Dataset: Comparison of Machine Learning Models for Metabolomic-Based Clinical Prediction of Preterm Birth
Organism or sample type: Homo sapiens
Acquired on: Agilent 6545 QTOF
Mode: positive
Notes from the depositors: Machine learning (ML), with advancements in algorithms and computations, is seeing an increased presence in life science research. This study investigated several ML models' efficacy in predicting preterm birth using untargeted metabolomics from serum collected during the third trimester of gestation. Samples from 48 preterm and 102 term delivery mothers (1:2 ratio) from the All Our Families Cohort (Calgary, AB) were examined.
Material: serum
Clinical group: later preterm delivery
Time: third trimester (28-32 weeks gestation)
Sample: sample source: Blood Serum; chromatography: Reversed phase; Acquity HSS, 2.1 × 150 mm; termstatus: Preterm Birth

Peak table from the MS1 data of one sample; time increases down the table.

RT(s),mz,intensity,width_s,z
472,247.166,2.5e3,4,1
472,139.581,9.0e2,4,-
472,536.340,8.2e2,11,-
472,250.114,1.6e3,7,2
472,623.390,1.1e3,12,-
472,393.187,8.1e2,7,-
473,601.365,9.8e2,10,-
473,200.164,9.1e2,4,-
473,251.124,2.9e3,5,-
473,411.197,1.5e3,4,1
473,381.187,1.3e3,5,-
473,557.840,1.0e3,10,-
473,293.135,1.5e3,6,-
474,579.363,2.0e3,11,1
474,447.289,5.8e3,11,1
474,557.339,1.7e3,10,1
474,209.114,1.3e3,10,-
474,385.235,8.9e2,4,-
474,491.313,4.6e3,10,1
474,359.239,4.2e3,9,-
475,403.265,6.7e3,10,1
475,535.338,2.8e3,11,-
475,322.200,2.0e3,3,-
475,491.801,1.2e3,11,-
475,227.163,8.8e2,4,-
475,344.182,8.3e2,4,-
475,289.139,8.3e2,5,-
475,341.191,8.2e2,4,-
476,367.171,2.7e3,4,1
476,295.150,2.6e3,4,1
476,513.312,2.4e3,11,2
476,535.827,1.1e3,11,-
477,315.213,4.8e3,5,1
477,469.286,2.7e3,10,2
477,309.166,2.1e3,6,1
477,633.253,1.1e3,4,1
477,459.068,9.5e2,3,-
478,258.534,5.1e3,3,2
478,129.001,2.1e3,4,-
478,150.513,1.4e3,4,-
478,162.038,1.2e3,5,-
478,236.073,9.2e2,4,-
478,319.989,8.2e2,4,-
478,238.020,5.9e3,3,2
478,219.047,3.7e3,4,1
478,179.014,2.5e3,4,2
478,347.040,2.0e3,2,2
478,158.519,1.5e3,4,2
478,447.775,1.3e3,12,-
478,180.012,1.2e3,5,-
478,321.166,6.7e3,4,1
478,150.016,3.9e3,4,-
478,180.963,2.7e3,4,-
478,178.013,2.6e3,4,2
478,302.999,2.5e3,3,1
478,175.024,1.0e3,4,-
478,171.027,8.1e2,4,-
479,224.074,2.6e3,4,1
479,249.109,9.6e2,5,-
479,292.188,4.2e3,4,1
479,212.088,1.4e3,4,2
479,465.216,1.2e3,4,-
479,379.207,1.1e3,8,-
479,385.221,3.1e3,3,1
479,250.060,1.4e3,4,-
480,286.273,2.9e3,3,1
480,367.210,2.3e3,4,1
480,270.205,1.3e3,4,-
480,173.102,1.1e3,3,-
480,425.260,2.0e3,12,-
480,172.169,6.9e3,4,1
480,289.177,1.0e3,7,-
481,413.136,2.4e3,9,1
481,249.205,1.4e3,5,-
481,425.762,9.1e2,12,-
481,294.203,2.4e3,3,1
481,205.119,1.8e3,4,-
481,272.220,9.5e2,4,-
481,251.161,2.1e3,6,-
481,183.137,8.7e2,4,-
481,299.122,8.6e2,4,-
482,273.145,1.2e3,6,-
482,241.169,1.0e3,4,-
483,265.104,1.8e3,4,-
483,369.187,1.0e3,4,-
483,225.147,1.4e3,4,-
484,272.258,3.1e3,4,1
484,132.003,2.5e3,86,-
484,247.130,2.1e3,5,-
485,289.140,5.7e3,4,1
485,353.192,3.0e3,6,1
485,332.182,1.2e3,4,-
485,381.232,8.7e2,12,-
486,249.145,3.2e3,12,-
486,209.153,1.2e3,6,-
486,68.993,1.7e3,111,-
486,307.187,2.5e3,5,1
486,261.109,1.1e3,4,-
486,461.270,9.5e2,9,-
487,311.182,1.6e3,4,1
487,178.122,5.7e3,4,1
487,349.161,1.4e3,4,-
487,417.244,1.4e3,7,-
488,425.213,2.0e3,4,1
488,281.135,1.3e3,5,-
488,267.119,9.2e2,5,-
489,265.104,3.7e3,4,1
489,381.150,2.4e3,6,-
489,347.218,1.2e3,6,-
489,286.273,3.7e3,4,1
489,128.951,2.0e3,86,-
489,156.578,1.1e3,4,-
489,233.114,3.1e3,5,1
490,325.161,8.5e2,15,-
490,101.950,1.6e3,118,-
491,369.223,5.1e3,4,1
491,369.151,8.0e2,5,-
491,337.161,1.5e3,7,-
491,307.150,1.0e3,11,-
491,302.304,1.8e3,4,1
492,379.208,1.9e3,4,1
492,285.064,1.4e3,4,-
492,142.976,1.4e3,120,-
492,237.145,1.1e3,4,-
492,224.095,1.0e3,4,-
492,183.069,8.2e2,4,-
492,630.385,8.1e2,11,-
492,140.068,1.5e3,20,-
492,257.070,1.1e3,4,-
492,373.218,1.1e3,5,-
492,353.156,3.6e3,4,1
492,472.301,2.3e3,3,1
492,414.299,1.1e3,3,1
492,450.319,1.1e3,3,1
492,383.171,9.1e2,3,-
493,347.266,1.4e3,4,-
493,230.112,1.1e3,4,-
493,432.309,8.7e2,4,-
493,179.143,8.4e2,4,-
493,608.372,1.1e3,10,-
493,563.374,3.1e3,7,-
493,320.138,1.4e3,3,-
493,219.135,8.3e2,13,-
494,586.861,8.9e2,9,-
494,255.098,1.7e3,3,-
494,299.147,1.2e3,8,-
494,240.120,2.5e3,5,1
494,248.162,1.7e3,5,-
494,299.145,1.2e3,3,-
494,564.376,1.1e3,7,-
495,233.151,3.3e3,5,1
495,253.140,2.7e3,4,1
495,564.346,1.6e3,10,1
495,213.148,1.5e3,4,-
495,586.359,1.4e3,12,1
495,155.570,1.3e3,4,2
495,275.122,1.7e3,4,-
495,176.142,1.5e3,4,-
495,306.122,9.4e2,4,-
496,404.205,1.6e3,4,-
496,425.134,1.4e3,4,-
496,387.178,2.2e3,4,1
496,271.187,1.1e3,5,-
496,542.835,1.0e3,11,2
496,321.130,1.0e3,4,-
496,564.848,8.9e2,10,-
497,189.090,1.0e3,3,-
497,207.135,2.0e3,4,-
497,542.333,1.8e3,11,-
497,405.187,1.1e3,5,-
497,295.150,1.0e3,13,-
497,291.205,8.4e2,4,-
498,262.177,3.2e3,4,-
498,285.205,4.2e3,4,1
498,303.216,3.3e3,3,1
498,359.181,1.5e3,12,1
498,347.181,1.4e3,11,-
498,335.182,4.5e3,6,1
498,191.598,1.5e3,3,2
499,520.320,1.9e3,11,2
499,171.085,1.0e3,4,-
499,186.956,1.5e3,85,-
499,341.169,1.2e3,5,-
500,280.189,1.2e3,5,-
500,374.226,8.5e2,16,-
500,498.307,2.0e3,10,2
500,126.075,8.6e2,4,-
501,393.187,1.8e3,5,1
501,681.436,9.7e2,14,-
501,160.956,8.8e2,84,-
501,303.156,8.8e2,5,-
501,396.239,8.2e2,14,-
502,235.130,9.0e2,5,-
502,476.294,2.2e3,10,1
502,407.202,1.5e3,10,-
502,254.120,6.2e3,4,1
502,259.129,8.7e2,10,-
503,637.410,1.7e3,13,-
503,255.156,3.0e3,3,-
503,279.192,1.7e3,6,-
